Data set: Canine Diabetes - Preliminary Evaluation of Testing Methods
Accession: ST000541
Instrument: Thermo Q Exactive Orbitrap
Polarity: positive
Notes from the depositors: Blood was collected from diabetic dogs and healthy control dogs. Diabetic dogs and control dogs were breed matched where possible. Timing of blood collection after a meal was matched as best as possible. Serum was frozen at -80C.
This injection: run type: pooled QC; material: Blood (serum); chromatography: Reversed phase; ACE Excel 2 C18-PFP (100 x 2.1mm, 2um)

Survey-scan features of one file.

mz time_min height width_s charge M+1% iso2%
226.951 0.66 8.9e7 2 1 3 1
90.977 0.66 5.9e7 3 1 1 -
158.964 0.66 4.6e7 3 - - -
242.925 0.66 3.2e7 2 1 3 7
362.925 0.66 1.3e7 2 1 7 2
294.938 0.66 1.3e7 2 1 5 2
106.950 0.66 9.2e6 4 1 1 8
430.913 0.66 9.2e6 2 1 7 2
174.938 0.66 7.9e6 2 1 2 7
310.912 0.66 6.4e6 2 1 5 7
378.899 0.66 6.3e6 2 1 5 8
258.899 0.66 5.0e6 2 1 4 14
498.900 0.66 4.7e6 2 1 8 2
446.887 0.66 4.5e6 2 1 7 9
566.887 0.66 3.3e6 2 1 9 -
634.875 0.66 2.3e6 2 1 10 -
702.862 0.66 2.2e6 2 1 11 4
514.874 0.66 1.9e6 2 1 10 11
352.897 0.67 4.9e6 1 1 4 31
284.909 0.67 4.1e6 1 1 4 30
420.884 0.67 3.1e6 1 - - -
368.870 0.67 2.4e6 1 1 5 43
216.922 0.67 3.5e7 2 1 2 32
232.896 0.67 1.7e7 2 - - -
342.868 0.67 2.6e6 2 1 4 66
300.883 0.67 2.2e6 2 - - -
410.855 0.67 2.1e6 1 1 4 63
234.893 0.68 6.6e6 2 - - -
276.878 0.68 2.3e6 2 - - -
358.842 0.68 1.9e6 2 - - -
206.894 0.68 8.9e6 2 1 1 65
148.935 0.68 5.0e6 2 - - -
274.881 0.68 3.3e6 2 - - -
80.948 0.68 2.1e7 2 - - -
82.945 0.68 7.5e6 2 - - -
290.855 0.68 2.7e6 2 - - -
266.850 0.68 2.4e6 2 - - -
264.853 0.68 2.3e6 2 - - -
280.826 0.68 2.3e6 2 - - -
292.852 0.68 1.9e6 2 - - -
222.867 0.69 8.1e6 2 1 1 71
98.919 0.69 7.0e6 2 - - -
282.823 0.69 2.2e6 2 - - -
112.896 0.69 2.6e7 2 - - -
96.922 0.69 1.8e7 2 - - -
114.893 0.69 1.3e7 2 - - -
248.870 0.69 5.1e6 2 1 2 47
238.841 0.69 3.4e6 2 - - -
240.838 0.69 2.6e6 2 - - -
122.924 0.69 7.8e6 3 1 1 14
200.040 0.69 5.0e6 1 1 6 -
216.014 0.69 4.3e6 1 1 6 7
197.101 0.70 5.7e6 1 - - -
219.082 0.70 5.4e6 1 1 6 -
235.056 0.70 3.3e6 1 - - -
213.074 0.70 2.9e6 1 - - -
138.906 0.70 6.6e6 2 - - -
140.903 0.70 4.6e6 2 - - -
272.794 0.70 3.4e6 1 - - -
256.820 0.70 3.3e6 1 - - -
196.865 0.70 2.8e6 1 - - -
198.862 0.70 2.7e6 1 - - -
254.823 0.70 2.6e6 1 - - -
270.797 0.70 2.4e6 1 - - -
214.836 0.70 2.2e6 2 - - -
154.880 0.70 2.0e6 2 - - -
212.839 0.70 1.9e6 2 - - -
156.077 0.71 6.6e7 1 1 7 -
219.026 0.71 2.7e7 2 1 7 6
175.119 0.71 2.2e7 1 1 6 -
178.058 0.71 7.7e6 1 1 6 -
194.032 0.71 5.7e6 1 1 6 7
110.071 0.71 3.5e6 1 - - -
106.050 0.71 3.0e6 1 - - -
133.061 0.71 2.4e6 1 1 4 -
155.043 0.71 2.3e6 1 - - -
161.128 0.71 6.1e6 1 1 7 -
185.959 0.71 1.9e6 2 - - -
189.159 0.71 1.5e7 2 1 10 1
191.040 0.71 6.9e6 1 1 6 -
148.004 0.71 5.6e6 1 1 2 21
142.047 0.71 3.2e6 2 1 5 -
207.014 0.71 2.9e6 2 1 5 6
164.029 0.71 2.2e6 1 1 5 -
261.011 0.71 2.1e6 1 1 7 32
203.052 0.72 8.8e7 2 1 7 1
126.022 0.72 1.1e7 2 1 2 4
208.048 0.72 4.2e6 2 1 9 7
147.076 0.72 1.2e8 2 1 6 1
130.050 0.72 2.6e7 2 1 6 1
192.074 0.72 1.6e7 1 1 7 1
175.144 0.72 8.3e6 2 1 8 -
83.060 0.72 1.9e6 3 1 5 8
90.055 0.73 2.6e7 3 1 4 -
383.115 0.73 2.2e6 2 1 14 2
170.092 0.73 1.0e8 2 1 8 -
169.058 0.73 7.4e7 2 1 5 1
120.065 0.73 3.7e7 2 1 4 -
185.032 0.73 2.5e7 2 1 6 7
132.065 0.73 5.0e6 3 1 6 -
151.047 0.73 3.8e6 2 1 6 -
152.032 0.73 3.6e6 2 1 5 -
198.097 0.73 3.0e6 3 1 6 1
102.055 0.73 2.6e6 3 1 6 -
145.050 0.73 2.4e6 2 1 9 -
124.087 0.73 2.2e6 2 1 7 -
127.039 0.73 2.1e6 2 1 8 -
157.170 0.73 1.9e6 2 1 11 -
280.091 0.74 2.4e7 2 1 9 2
296.065 0.75 6.1e6 2 1 9 7
258.109 0.75 3.2e7 2 1 8 2
189.134 0.75 3.1e6 2 1 7 -
198.123 0.76 1.9e7 2 1 9 1
121.072 0.76 8.1e7 2 1 2 -
120.077 0.76 5.9e6 3 - - -
120.102 0.77 2.7e6 2 1 13 -
148.060 0.77 2.9e7 2 1 6 1
170.042 0.77 2.5e6 2 1 5 -
198.085 0.77 4.7e6 2 1 6 1
188.035 0.77 3.3e6 3 1 6 5
140.068 0.78 3.3e6 1 1 5 -
156.042 0.78 2.2e6 1 1 5 7
166.053 0.78 2.5e7 2 1 5 5
176.103 0.78 2.7e7 2 1 6 -
159.076 0.78 5.5e6 2 1 7 -
146.081 0.78 4.1e6 2 1 6 -
257.146 0.79 7.7e6 1 1 10 1
235.165 0.79 1.1e7 2 1 11 1
118.086 0.80 2.8e8 2 1 6 -
173.092 0.80 2.5e6 2 1 8 -
159.051 0.81 4.0e6 2 1 4 -
160.096 0.81 3.2e6 2 1 9 -
104.071 0.81 3.1e7 2 1 5 -
104.107 0.81 1.6e8 2 1 6 -
221.185 0.82 3.7e7 3 1 11 -
187.057 0.82 1.3e7 2 1 7 1
129.054 0.82 1.2e7 2 1 7 -
182.102 0.82 6.5e6 2 1 7 -
140.538 0.82 1.9e6 3 - - -
131.533 0.82 5.0e6 3 - - -
266.083 0.82 4.4e6 2 2 19 -
165.075 0.82 2.7e6 2 1 7 -
99.044 0.82 1.9e6 2 - - -
184.049 0.83 4.5e6 2 1 3 -
143.041 0.83 3.2e6 3 - - -
243.183 0.83 1.9e6 2 1 12 37
70.065 0.85 1.5e7 2 1 5 -
116.070 0.85 1.1e9 2 1 6 -
138.052 0.85 1.6e7 2 1 6 -
117.068 0.85 3.8e6 2 - - -
231.133 0.85 5.0e6 2 1 11 -
147.022 0.86 4.8e6 2 1 5 4
134.027 0.86 3.1e6 2 - - -
129.066 0.87 6.8e7 2 1 5 -
137.071 0.88 2.2e6 2 1 7 4
263.145 0.88 2.3e6 2 1 9 -
135.095 0.89 9.8e6 2 1 4 1
152.037 0.89 2.3e6 2 1 4 5
136.042 0.89 1.9e6 2 1 4 4
132.077 0.89 2.2e8 2 1 4 -
151.144 0.89 3.0e7 2 1 6 -
217.081 0.89 2.6e7 3 1 8 1
76.076 0.89 1.8e7 2 1 3 -
119.016 0.89 4.2e6 2 1 4 5
235.092 0.89 3.8e6 3 1 9 -
133.074 0.89 2.4e6 2 - - -
317.055 0.90 1.1e7 3 1 11 3
189.134 0.91 8.4e6 2 1 6 -
130.086 0.91 8.2e6 2 1 6 -
346.008 0.91 3.4e6 9 - - -
114.066 0.92 4.8e8 2 1 5 -
227.124 0.92 2.7e7 2 1 8 1
104.071 0.92 3.2e6 2 1 6 -
136.048 0.92 3.0e6 2 1 5 -
115.063 0.92 5.8e6 2 1 6 -
138.055 0.93 1.2e7 2 1 8 -
162.112 0.94 3.6e8 2 1 8 1
293.097 0.95 1.9e8 3 1 11 2
175.031 0.95 4.7e6 8 2 13 -
166.026 0.95 2.2e6 8 - - -
130.109 0.96 5.2e6 3 1 4 -
177.087 0.96 2.6e6 19 - - -
175.107 0.97 4.3e6 3 1 8 -
249.108 0.98 4.0e6 3 1 10 -
203.150 0.98 4.2e6 2 1 8 -
120.065 1.01 4.0e6 2 1 4 -
144.102 1.01 1.3e8 3 1 8 -
287.196 1.01 2.2e7 3 1 15 2
166.084 1.01 2.8e6 3 1 7 -
99.531 1.03 5.0e6 12 - - -
88.023 1.03 2.2e6 8 - - -
141.066 1.08 1.2e7 2 1 6 1
108.039 1.08 5.2e6 3 - - -
96.531 1.08 4.7e6 2 - - -
105.038 1.08 6.2e6 2 1 1 3
161.012 1.08 4.9e6 3 1 4 -
116.547 1.08 2.0e6 2 - - -
118.086 1.11 9.2e8 3 1 6 -
72.081 1.11 6.4e7 3 1 5 -
119.083 1.11 3.0e6 3 - - -
